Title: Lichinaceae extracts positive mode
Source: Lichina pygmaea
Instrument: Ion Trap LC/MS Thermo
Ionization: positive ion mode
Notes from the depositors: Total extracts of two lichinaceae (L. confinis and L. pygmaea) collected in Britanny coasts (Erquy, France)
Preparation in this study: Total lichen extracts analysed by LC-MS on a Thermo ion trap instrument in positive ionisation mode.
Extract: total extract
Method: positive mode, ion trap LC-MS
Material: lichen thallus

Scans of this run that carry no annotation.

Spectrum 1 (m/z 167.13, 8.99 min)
122.28=2%
125.16=3%
125.81=100%
131.04=3%
141.10=3%
141.86=3%
143.48=97%
148.77=4%
151.23=7%
161.15=6%

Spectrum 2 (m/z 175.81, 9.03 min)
86.93=14%
147.73=20%
151.85=10%
157.95=100%
163.22=25%
164.22=10%
165.68=24%
171.93=13%
172.65=9%
175.76=23%

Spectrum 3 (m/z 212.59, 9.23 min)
97.23=9%
152.94=7%
166.46=23%
171.89=9%
184.19=8%
188.67=12%
189.48=12%
194.10=11%
194.90=81%
212.54=100%

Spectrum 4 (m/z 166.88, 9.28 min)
125.07=7%
125.79=100%
126.77=3%
138.26=2%
143.53=84%
149.00=2%
151.16=19%
161.50=5%
166.57=24%

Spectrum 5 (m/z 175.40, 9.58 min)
87.02=31%
130.35=15%
134.12=14%
148.00=100%
162.88=70%
163.73=17%
165.82=16%
171.59=79%
172.37=13%
175.41=51%

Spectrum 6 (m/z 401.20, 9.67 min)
272.29=8%
354.93=5%
384.12=59%
392.60=100%
393.21=15%
401.10=4%

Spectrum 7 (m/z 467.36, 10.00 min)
176.82=4%
198.88=3%
220.88=8%
229.64=5%
243.00=5%
264.98=4%
273.48=11%
436.68=6%
450.18=58%
458.66=100%

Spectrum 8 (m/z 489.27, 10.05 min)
198.95=4%
220.83=10%
242.86=4%
251.35=5%
458.63=4%
471.34=4%
472.19=58%
480.71=100%
481.43=5%
489.35=8%

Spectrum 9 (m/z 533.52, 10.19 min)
198.94=10%
220.90=27%
264.87=8%
295.28=8%
386.24=7%
397.01=9%
502.53=9%
516.41=64%
525.00=100%
533.32=12%

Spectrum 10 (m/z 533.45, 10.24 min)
176.95=11%
207.51=12%
220.88=13%
251.51=14%
264.46=22%
273.54=17%
480.50=12%
516.50=83%
524.89=100%
533.41=18%

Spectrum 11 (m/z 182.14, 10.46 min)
112.66=3%
122.94=4%
125.91=9%
146.62=6%
152.79=10%
154.20=60%
160.24=8%
173.43=14%
174.20=100%
175.08=9%

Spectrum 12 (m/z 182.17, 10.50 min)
56.95=5%
107.38=5%
126.06=12%
146.31=5%
152.32=8%
154.10=87%
160.16=4%
174.16=100%
174.78=11%
180.13=8%

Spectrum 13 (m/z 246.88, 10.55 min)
106.99=3%
174.48=7%
217.50=4%
218.68=100%
221.01=3%
234.17=5%
235.15=8%
236.29=36%
241.74=23%
246.85=3%

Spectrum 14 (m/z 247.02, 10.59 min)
106.77=5%
174.73=4%
215.72=4%
218.63=100%
229.32=4%
233.23=2%
235.06=4%
236.10=29%
236.80=5%
241.72=17%

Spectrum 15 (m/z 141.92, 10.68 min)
100.92=3%
129.44=9%
130.17=100%
137.89=5%
138.97=37%
141.85=71%

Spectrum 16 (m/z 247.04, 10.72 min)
106.78=12%
174.69=4%
201.03=6%
218.68=100%
232.87=5%
233.97=6%
234.91=6%
235.95=15%
236.56=29%
241.73=27%

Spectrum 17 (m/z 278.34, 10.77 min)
151.08=4%
166.08=100%
167.15=5%
278.14=46%

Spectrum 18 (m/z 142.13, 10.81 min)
128.79=3%
130.13=100%
137.37=6%
138.31=8%
139.02=26%
139.76=2%
141.88=74%

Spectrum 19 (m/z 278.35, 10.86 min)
151.09=5%
166.08=100%
167.07=4%
278.15=36%

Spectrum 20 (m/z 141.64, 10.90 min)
85.17=20%
85.98=20%
100.01=29%
100.87=22%
113.99=45%
122.91=47%
130.16=100%
137.78=23%
138.78=31%
141.83=66%

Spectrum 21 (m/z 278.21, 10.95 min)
151.15=6%
166.11=100%
167.06=3%
262.88=2%
278.11=45%

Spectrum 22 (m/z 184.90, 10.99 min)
125.22=59%
140.79=50%
143.88=61%
160.63=61%
161.79=84%
166.99=29%
172.99=25%
176.76=98%
180.88=42%
184.85=100%

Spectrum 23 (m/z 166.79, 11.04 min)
125.77=100%
142.55=4%
143.57=79%
148.91=3%
151.07=6%
161.26=6%
166.70=46%

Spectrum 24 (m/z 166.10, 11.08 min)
103.07=14%
108.96=21%
122.13=12%
123.16=21%
125.93=13%
141.68=21%
148.40=47%
149.16=12%
151.09=100%
154.11=40%

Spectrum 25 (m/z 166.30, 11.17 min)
120.21=4%
125.08=7%
125.83=100%
142.10=4%
142.91=10%
143.62=66%
148.75=11%
151.26=10%
161.57=6%
166.01=9%

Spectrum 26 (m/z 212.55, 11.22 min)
147.81=14%
166.64=41%
170.75=14%
171.89=15%
194.18=24%
194.92=67%
197.39=15%
199.64=30%
202.51=26%
212.16=100%

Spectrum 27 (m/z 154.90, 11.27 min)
109.00=25%
114.06=45%
126.14=14%
127.10=16%
128.08=18%
136.39=25%
141.90=65%
142.69=100%
143.30=17%
154.82=26%

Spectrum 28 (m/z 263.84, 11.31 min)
136.98=9%
151.45=6%
152.08=100%
218.73=9%
232.18=3%
234.63=12%
235.88=3%
257.64=3%
259.19=5%
264.06=25%

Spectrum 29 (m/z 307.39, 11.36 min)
216.51=16%
222.52=14%
272.02=18%
274.31=26%
278.83=18%
284.46=19%
288.92=89%
290.11=100%
296.91=29%
307.14=57%

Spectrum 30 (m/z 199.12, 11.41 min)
73.94=12%
127.98=6%
157.87=100%
173.39=7%
175.49=59%
180.13=6%
180.91=10%
186.23=8%
187.98=9%
198.91=21%

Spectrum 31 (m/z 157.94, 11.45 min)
87.89=5%
106.33=8%
106.97=100%
109.97=4%
115.87=4%
124.63=37%
130.02=34%
147.60=22%
152.57=5%
154.04=8%

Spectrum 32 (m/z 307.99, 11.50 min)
263.39=7%
264.07=4%
281.67=4%
284.94=3%
288.92=11%
289.98=15%
290.97=100%
300.71=3%
302.29=6%
308.26=10%

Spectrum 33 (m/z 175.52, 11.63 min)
86.93=42%
133.47=34%
147.93=100%
151.68=53%
157.37=34%
162.17=32%
165.48=54%
170.93=32%
171.99=35%
175.84=41%

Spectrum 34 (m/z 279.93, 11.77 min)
149.10=40%
166.08=82%
167.05=100%
204.67=48%
205.71=9%
219.14=60%
220.25=5%
256.62=10%
258.64=5%
280.25=15%

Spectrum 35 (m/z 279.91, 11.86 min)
149.10=24%
151.22=7%
166.12=68%
167.07=100%
168.00=14%
204.51=32%
219.18=35%
232.99=10%
260.67=7%
280.17=43%

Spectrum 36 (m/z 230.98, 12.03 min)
175.12=22%
202.73=100%
212.08=43%
213.06=37%
216.14=15%
220.08=34%
220.82=38%
221.87=12%
225.88=29%
231.24=12%

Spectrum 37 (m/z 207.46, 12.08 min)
105.14=13%
106.06=11%
121.12=7%
122.01=85%
122.99=100%
148.98=16%
163.24=12%
165.14=5%
184.84=16%
188.28=6%

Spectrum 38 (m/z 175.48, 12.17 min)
86.90=48%
132.93=41%
147.24=29%
147.89=100%
158.02=49%
162.92=84%
163.66=34%
165.88=69%
172.33=66%
175.57=35%

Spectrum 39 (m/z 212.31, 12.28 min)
170.84=13%
184.81=18%
188.77=19%
193.92=31%
195.06=64%
196.13=16%
199.73=25%
200.84=25%
203.77=15%
212.00=100%

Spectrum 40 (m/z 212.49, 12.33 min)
118.73=17%
155.09=16%
166.24=17%
166.93=13%
170.55=30%
177.12=45%
188.62=18%
193.95=56%
195.03=100%
209.65=11%

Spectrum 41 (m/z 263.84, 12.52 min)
137.19=6%
152.10=100%
218.14=4%
219.12=76%
234.96=9%
235.97=4%
241.57=5%
244.99=3%
257.80=6%
264.11=27%

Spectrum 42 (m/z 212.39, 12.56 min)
154.90=17%
156.96=12%
170.34=13%
170.99=9%
187.94=11%
194.27=32%
195.18=47%
202.76=13%
209.38=13%
212.36=100%

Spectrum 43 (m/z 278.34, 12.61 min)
151.03=5%
166.07=100%
167.05=6%
278.14=47%

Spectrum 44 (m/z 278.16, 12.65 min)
151.10=6%
165.32=4%
166.07=100%
206.41=2%
278.11=41%

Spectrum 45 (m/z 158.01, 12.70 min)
96.88=7%
106.11=13%
106.89=100%
124.78=62%
128.90=6%
129.93=54%
138.84=14%
142.12=12%
146.15=5%
147.65=63%

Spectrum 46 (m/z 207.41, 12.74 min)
104.99=14%
106.27=10%
121.95=85%
123.00=100%
123.83=4%
149.05=13%
157.96=4%
184.80=15%
194.16=5%
207.04=15%

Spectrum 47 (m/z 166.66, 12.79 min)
125.75=100%
142.51=4%
143.55=53%
147.99=3%
151.16=10%
152.08=4%
161.39=10%
166.64=66%

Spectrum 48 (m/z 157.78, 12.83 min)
105.96=6%
106.92=100%
116.00=6%
124.77=51%
130.03=59%
139.05=10%
140.94=6%
147.73=28%
150.00=6%
155.03=4%

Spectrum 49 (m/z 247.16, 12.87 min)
106.85=15%
174.13=4%
192.65=6%
215.99=5%
217.83=11%
218.76=100%
235.13=14%
236.27=33%
236.98=4%
241.77=32%

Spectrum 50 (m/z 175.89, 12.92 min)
86.95=24%
133.85=23%
147.55=60%
151.68=17%
157.88=100%
163.28=62%
165.05=31%
171.79=20%
174.25=42%
176.07=20%

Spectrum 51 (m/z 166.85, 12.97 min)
119.68=3%
120.95=3%
125.77=100%
142.35=4%
143.59=92%
151.18=6%
155.37=3%
160.89=9%
164.00=3%
166.68=60%

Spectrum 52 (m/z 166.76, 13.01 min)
124.52=4%
125.80=100%
142.08=3%
142.93=5%
143.61=53%
151.23=3%
154.69=3%
155.42=3%
161.31=10%
166.62=52%

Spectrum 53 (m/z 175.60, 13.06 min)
86.95=19%
134.11=20%
147.26=25%
147.94=55%
151.77=28%
157.27=33%
162.58=17%
165.28=23%
172.03=100%
175.85=28%

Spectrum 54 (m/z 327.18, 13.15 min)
109.30=6%
135.13=6%
153.00=34%
186.16=7%
191.18=19%
208.18=7%
208.97=100%
236.90=8%
248.77=4%
309.17=5%

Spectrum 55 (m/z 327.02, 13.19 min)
134.95=4%
152.93=14%
191.10=15%
208.17=3%
208.96=100%
226.98=3%
236.11=3%
236.82=9%
254.19=4%
278.52=3%

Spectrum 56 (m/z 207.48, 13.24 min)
106.15=5%
122.01=39%
122.93=100%
149.11=9%
163.76=6%
178.55=5%
184.76=11%
189.16=9%
197.78=9%
207.09=10%

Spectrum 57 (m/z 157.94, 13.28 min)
96.90=4%
106.94=100%
112.30=5%
116.06=10%
124.77=39%
129.95=53%
138.87=6%
145.31=4%
146.93=4%
147.67=34%

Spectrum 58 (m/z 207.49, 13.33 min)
104.99=7%
106.17=12%
121.94=62%
122.94=100%
123.85=5%
149.06=17%
178.88=7%
184.80=29%
189.11=13%
207.36=21%

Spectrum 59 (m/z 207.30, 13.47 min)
105.07=11%
121.94=100%
122.97=16%
148.89=2%
184.80=2%

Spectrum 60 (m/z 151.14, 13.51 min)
88.84=17%
105.93=13%
108.93=5%
109.96=15%
122.08=9%
127.79=100%
132.85=17%
139.04=7%
144.99=9%
145.67=18%
